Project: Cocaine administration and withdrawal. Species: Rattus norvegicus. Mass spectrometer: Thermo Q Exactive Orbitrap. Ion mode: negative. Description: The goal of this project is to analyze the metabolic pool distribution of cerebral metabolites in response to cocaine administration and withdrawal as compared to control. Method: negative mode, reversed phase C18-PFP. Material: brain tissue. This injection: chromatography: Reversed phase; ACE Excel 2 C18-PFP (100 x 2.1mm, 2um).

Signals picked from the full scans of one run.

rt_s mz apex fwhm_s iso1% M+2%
247 141.1 1.2e4 2 - -
247 930.3 1.1e4 3 48 -
247 838.8 7.1e3 5 - -
247 544.2 6.9e3 4 47 -
247 628.7 6.6e3 3 - -
248 594.3 3.7e4 2 28 -
248 616.2 1.2e4 2 37 -
248 294.2 8.0e3 3 - -
248 305.2 7.8e3 2 - -
248 297.3 7.4e3 3 - -
248 544.3 6.2e3 3 52 -
248 700.8 2.2e4 1 - -
248 332.2 8.8e3 2 - -
248 197.1 7.1e3 4 - -
248 682.2 5.9e3 4 27 -
249 127.1 8.0e3 3 - -
249 769.2 7.4e3 3 23 -
249 768.4 6.2e3 2 - -
249 410.3 2.8e4 2 25 -
250 250.6 1.0e4 3 - -
250 393.3 2.8e4 3 22 -
250 466.3 1.4e4 2 41 -
250 502.2 7.6e3 4 36 -
250 589.4 7.3e3 3 53 -
250 549.7 6.9e3 3 - -
251 281.2 1.7e4 3 - -
251 314.3 7.1e3 2 - -
251 528.4 7.7e3 3 51 -
252 235.2 7.1e3 2 - -
252 437.2 6.4e3 2 - -
252 471.4 2.6e4 3 43 -
252 539.3 8.4e3 2 46 -
253 385.1 2.3e4 2 27 16
253 468.3 1.0e4 2 - -
253 493.4 8.7e3 4 45 -
253 730.9 6.7e3 4 - -
254 307.3 8.5e3 2 33 -
254 596.3 7.9e3 2 - -
254 414.3 3.7e4 3 35 -
254 206.8 7.4e3 3 - -
254 436.3 6.9e3 5 - -
255 310.2 6.1e3 2 - -
255 395.3 1.6e4 2 29 -
255 401.2 6.0e3 5 - -
255 603.2 5.9e3 4 - -
256 676.4 1.3e4 4 34 -
256 413.3 1.2e4 2 - -
256 804.2 1.2e4 3 28 -
257 281.2 2.9e4 3 12 -
257 986.9 1.2e4 2 45 -
257 357.2 8.2e3 4 34 -
257 434.2 1.6e4 2 34 -
258 456.3 5.9e3 3 - -
258 549.4 3.6e4 2 41 11
258 347.2 1.8e4 2 - -
258 274.3 7.6e3 2 22 -
258 502.3 6.4e3 4 - -
259 471.4 1.3e4 2 - -
259 299.2 1.0e4 3 32 -
259 472.4 6.9e3 4 - -
259 404.4 8.6e3 2 - -
260 487.3 1.3e4 2 44 -
260 314.1 1.1e4 2 - -
260 423.3 2.2e4 2 38 11
260 397.3 8.9e3 2 44 -
261 414.3 1.1e4 3 - -
261 587.3 6.2e3 2 52 -
261 745.3 1.9e4 2 - -
261 227.2 9.8e3 6 - -
262 226.1 1.8e4 2 - -
262 252.1 1.2e4 4 - -
262 351.2 1.1e4 3 33 -
262 242.2 9.8e3 3 - -
262 342.1 7.1e3 4 - -
262 345.2 6.8e3 2 - -
262 373.3 6.3e3 3 - -
262 410.3 2.3e4 4 25 -
262 432.3 6.1e3 6 - -
263 229.0 1.1e4 3 - -
263 442.3 6.3e3 2 48 -
263 329.3 6.1e3 9 - -
263 206.2 9.0e3 2 - -
264 391.0 1.4e4 3 29 -
264 615.2 6.9e3 2 55 -
264 307.2 3.1e4 2 22 -
264 413.3 1.3e4 2 - -
265 331.2 2.5e4 2 18 -
265 346.2 8.9e3 2 - -
265 313.0 6.1e3 5 - -
265 297.2 1.6e4 2 20 -
265 395.4 1.2e4 2 28 -
266 955.3 3.0e4 2 - -
266 311.2 7.1e3 2 - -
267 581.3 7.3e3 2 48 -
267 304.2 1.0e4 2 - -
267 466.3 1.5e4 2 39 -
267 493.2 1.4e4 2 47 -
267 235.2 1.3e4 2 - -
267 970.9 9.3e3 3 - -
267 239.1 7.6e3 2 - -
267 154.2 6.9e3 2 - -
268 355.2 1.3e4 2 - -
268 793.6 7.4e3 2 79 -
268 446.3 6.8e3 4 - -
269 354.2 7.5e3 2 - -
270 955.0 2.3e4 2 - -
271 493.2 3.7e4 2 27 12
271 235.2 2.7e4 2 - -
271 515.2 2.0e4 2 40 16
271 528.3 1.3e4 2 - -
271 599.0 8.7e3 3 49 -
271 529.3 8.0e3 2 - -
271 705.0 6.5e3 5 - -
271 621.0 5.9e3 5 - -
271 438.3 6.8e3 3 - -
271 550.1 6.4e3 4 56 -
272 355.2 2.5e4 2 35 -
272 166.2 2.4e4 2 - -
272 424.3 1.5e4 2 43 -
272 367.2 1.1e4 2 37 -
272 466.3 1.0e4 2 - -
272 439.1 9.6e3 3 - -
272 227.2 9.1e3 3 - -
272 461.2 6.1e3 3 - -
272 268.0 6.0e3 2 - -
272 567.2 5.9e3 3 48 -
273 444.2 2.8e4 2 35 -
273 951.9 6.8e3 4 - -
273 607.5 6.4e3 4 - -
273 436.3 1.2e4 2 41 -
273 264.2 6.7e3 4 - -
273 341.2 6.5e3 3 - -
274 211.1 1.9e4 2 26 -
274 392.3 1.5e4 2 31 -
274 736.6 1.5e4 1 33 -
274 246.1 8.8e3 2 - -
274 414.3 8.3e3 4 - -
274 174.2 7.4e3 2 - -
274 272.9 6.4e3 14 - -
275 215.3 1.1e4 2 - -
275 283.2 1.1e4 4 - -
275 403.3 2.1e4 2 35 -
275 425.3 7.3e3 5 30 -
276 476.3 7.1e3 2 - -
276 424.3 1.3e4 4 - -
276 446.3 1.1e4 3 - -
277 452.2 2.1e4 5 33 16
277 278.1 1.3e4 2 28 -
277 262.1 9.7e3 3 - -
277 366.2 9.2e3 9 - -
277 388.2 8.8e3 6 - -
277 474.3 1.3e4 6 44 -
277 291.2 9.7e3 5 - -
277 187.1 5.9e3 4 - -
278 621.5 2.5e4 2 42 13
278 557.9 8.3e3 3 - -
278 310.4 6.2e3 2 - -
278 643.5 6.2e3 2 - -
279 377.0 4.0e4 2 26 -
279 609.4 1.3e4 2 - -
279 421.1 1.0e4 2 - -
279 610.4 9.8e3 3 - -
279 338.3 8.7e3 6 - -
279 504.7 8.7e3 2 44 -
279 463.3 8.4e3 2 - -
279 631.1 8.3e3 2 - -
279 236.2 7.8e3 2 - -
279 221.2 5.9e3 3 - -
279 227.2 1.1e4 2 - -
279 753.9 7.4e3 2 64 -
279 780.4 6.9e3 4 53 -
279 777.3 6.3e3 3 - -
279 671.3 6.1e3 3 63 -
280 416.9 2.8e4 1 25 -
280 299.2 2.7e4 2 20 -
280 667.3 1.3e4 1 43 -
280 834.9 8.4e3 3 27 -
280 901.5 8.1e3 2 - -
280 878.3 7.8e3 2 - -
280 645.1 7.4e3 3 - -
280 405.3 7.1e3 3 - -
280 351.2 6.5e3 6 - -
280 649.1 6.5e3 4 56 -
280 964.7 6.1e3 3 - -
280 439.2 1.6e4 3 - -
280 689.3 1.4e4 3 26 -
280 359.3 9.0e3 3 - -
280 522.9 8.7e3 3 - -
280 522.2 7.6e3 2 - -
280 373.2 6.7e3 3 38 -
281 416.4 8.8e3 7 - -
281 305.1 4.7e4 2 16 -
281 272.8 7.5e3 11 - -
282 910.5 1.0e4 2 - -
282 974.7 8.9e3 2 42 -
282 498.1 5.9e3 3 - -
282 902.3 5.9e3 3 - -
282 401.0 6.7e3 13 - -
283 364.2 4.1e4 2 24 -
283 448.0 1.5e4 2 37 -
283 357.1 3.1e4 2 22 -
283 167.0 1.3e4 8 - -
283 441.1 8.5e3 2 - -
283 339.3 1.2e4 2 - -
283 271.2 1.1e4 2 - -
283 315.2 9.6e3 5 - -
284 250.8 1.0e4 9 - -
284 377.2 8.6e3 2 - -
284 998.6 7.6e3 3 - -
284 301.2 1.0e4 3 29 -
285 440.4 7.8e3 5 - -
286 342.2 1.6e4 2 31 -
287 320.2 4.3e4 2 18 -
287 303.1 2.2e4 2 22 -
287 356.4 1.7e4 3 - -
287 425.3 1.5e4 2 - -
287 213.2 1.5e4 3 - -
287 281.2 1.2e4 3 - -
287 321.2 1.2e4 5 - -
287 426.2 8.7e3 2 41 -
287 193.1 6.7e3 2 - -
287 324.0 6.8e3 2 - -
288 363.0 1.3e4 2 - -
288 359.3 3.8e4 2 33 -
288 348.1 1.7e4 2 35 -
288 227.1 1.6e4 2 - -
288 464.0 1.1e4 2 - -
288 350.1 9.3e3 2 - -
288 465.2 5.8e3 3 - -
289 374.3 3.6e4 2 28 -
289 505.9 2.1e4 2 31 18
289 511.7 1.3e4 2 37 -
289 209.1 1.1e4 3 - -
289 444.2 8.3e3 3 - -
289 477.3 7.4e3 3 - -
289 895.4 6.0e3 3 - -
289 873.4 5.9e3 3 - -
290 428.2 3.1e4 2 22 -
290 369.2 1.2e4 2 - -
290 534.2 1.2e4 3 39 -
290 402.2 1.1e4 5 - -
290 317.2 1.1e4 2 33 -
290 617.6 6.4e3 2 - -
290 471.4 6.1e3 3 - -
290 405.4 2.0e4 3 - -
290 327.2 8.0e3 3 - -
290 427.6 7.1e3 3 - -
290 345.5 3.4e4 2 15 -
290 344.5 2.0e4 2 - -
290 343.5 1.9e4 2 - -
290 859.3 9.0e3 3 52 -
291 342.4 1.1e4 2 - -
291 341.4 9.1e3 2 - -
291 213.1 3.5e4 2 20 -
291 861.4 2.1e4 2 - -
291 336.3 9.9e3 3 - -
291 863.6 6.6e3 3 42 -
291 322.3 6.4e3 2 - -
292 156.2 4.4e4 2 - -
292 541.4 3.7e4 2 26 13
292 337.3 3.1e4 2 26 17
292 693.5 1.5e4 2 48 23
292 441.1 1.3e4 2 - -
292 419.1 1.3e4 2 - -
292 325.3 1.2e4 2 - -
292 287.2 3.9e4 2 21 6
292 239.2 8.5e3 2 - -
292 914.9 6.5e3 4 - -
292 392.3 5.8e3 3 - -
293 455.4 1.4e4 2 48 -
293 348.2 1.1e4 2 - -
293 386.3 6.2e3 2 - -
293 416.3 1.2e4 2 - -
293 481.1 1.2e4 2 38 -
293 180.2 1.0e4 2 - -
293 862.8 8.7e3 3 - -
293 499.5 6.7e3 3 - -
294 229.2 2.2e4 2 - -
294 491.3 1.2e4 2 48 -
294 357.2 1.1e4 2 - -
294 479.3 6.7e3 2 - -
294 381.2 3.9e4 1 33 20
294 944.9 2.5e4 1 - -
294 195.2 1.3e4 2 - -
294 257.2 9.7e3 2 - -
294 445.3 6.8e3 2 - -
294 410.4 6.8e3 2 - -
294 392.0 5.8e3 3 - -
294 505.4 1.1e4 7 - -
294 281.2 9.9e3 5 - -
294 957.3 7.3e3 3 - -
294 412.6 6.3e3 3 - -
294 899.5 5.8e3 3 - -
295 939.5 1.1e4 3 - -
295 101.0 9.9e3 79 - -
295 779.1 9.0e3 2 - -
295 897.2 8.0e3 3 - -
295 912.1 7.2e3 5 - -
295 909.1 6.4e3 3 - -
295 183.1 2.3e4 2 - -
295 184.1 1.6e4 68 - -
295 535.4 1.3e4 2 - -
295 483.2 8.2e3 4 - -
295 988.5 7.4e3 4 - -
295 390.2 6.5e3 2 - -
295 391.1 6.1e3 2 - -
296 975.5 2.0e4 2 - -
296 848.2 1.9e4 2 - -
296 964.8 1.6e4 2 35 -
296 921.6 6.4e3 5 - -
296 565.2 6.0e3 6 - -
296 376.3 4.6e4 2 35 9
297 315.2 1.3e4 2 - -
297 487.6 1.1e4 1 - -
297 327.3 1.1e4 3 - -
297 488.2 8.0e3 3 - -
297 900.4 6.1e3 4 - -
297 253.2 1.6e4 2 27 -
297 421.5 1.1e4 3 - -
297 287.1 6.8e3 5 - -
297 490.4 5.8e3 3 - -
298 319.2 2.6e4 1 21 -
298 870.6 6.0e3 3 - -
298 339.3 3.2e4 2 27 -
298 399.3 2.1e4 2 - -
298 311.2 1.6e4 6 - -
298 207.1 1.1e4 3 - -
298 301.2 9.5e3 2 - -
298 821.7 8.5e3 4 - -
298 997.1 8.1e3 2 - -
298 457.4 7.7e3 3 - -
298 936.1 7.0e3 5 - -
298 889.3 6.1e3 4 - -
299 449.2 2.2e4 2 - -
299 400.3 2.1e4 2 - -
299 450.3 1.5e4 2 - -
299 990.6 1.2e4 3 - -
299 344.3 9.5e3 6 - -
299 931.1 9.5e3 2 - -
299 389.3 8.1e3 4 - -
299 356.5 7.8e3 3 - -
299 981.9 6.0e3 4 - -
299 583.4 6.0e3 3 - -
299 519.2 2.0e4 2 37 -
299 369.0 1.7e4 2 - -
299 784.9 1.4e4 3 34 -
299 918.3 1.2e4 4 - -
299 277.2 1.1e4 2 - -
299 474.6 1.1e4 2 - -
299 536.4 1.0e4 3 - -
299 350.3 9.2e3 2 - -
299 603.2 8.8e3 3 49 -
299 625.2 7.4e3 3 - -
299 504.4 7.1e3 4 - -
299 385.3 6.8e3 2 - -
299 521.4 6.4e3 5 - -
299 476.4 6.1e3 4 - -
299 497.2 3.9e4 3 41 -
299 195.2 2.6e4 2 20 -
299 325.3 1.9e4 2 26 -
299 248.2 1.9e4 3 - -
299 475.5 1.1e4 2 - -
299 432.4 6.8e3 2 - -
299 602.5 6.2e3 3 - -
300 343.3 4.0e4 2 - -
300 401.3 3.1e4 2 - -
300 445.1 2.5e4 3 - -
300 464.3 2.1e4 2 - -
300 785.2 1.4e4 4 - -
300 465.3 1.1e4 4 - -
300 444.3 9.8e3 8 - -
300 906.7 7.6e3 3 - -
300 783.4 7.6e3 3 - -
300 510.3 6.9e3 3 - -
300 774.2 6.6e3 3 - -
300 845.7 6.5e3 4 - -
300 809.5 3.4e4 1 49 -
300 781.3 2.1e4 2 42 -
300 510.9 1.5e4 2 - -
300 762.5 1.3e4 4 - -
300 759.1 1.2e4 3 - -
300 915.2 1.1e4 3 60 -
300 831.3 1.1e4 2 - -
300 758.5 8.8e3 2 - -
300 786.6 6.6e3 3 - -
300 936.9 5.8e3 2 - -
301 943.3 2.7e4 2 76 -
301 817.5 2.4e4 2 27 -
301 292.2 2.3e4 3 - -
301 903.1 2.0e4 3 60 -
301 859.5 1.7e4 3 52 -
301 334.3 1.5e4 3 - -
301 513.2 1.2e4 5 - -
301 921.4 1.2e4 3 - -
301 453.3 1.2e4 4 - -
301 926.9 1.1e4 5 52 -
301 907.6 9.6e3 2 - -
301 557.0 7.6e3 2 - -
301 558.3 6.9e3 4 - -
301 853.3 6.5e3 6 61 -
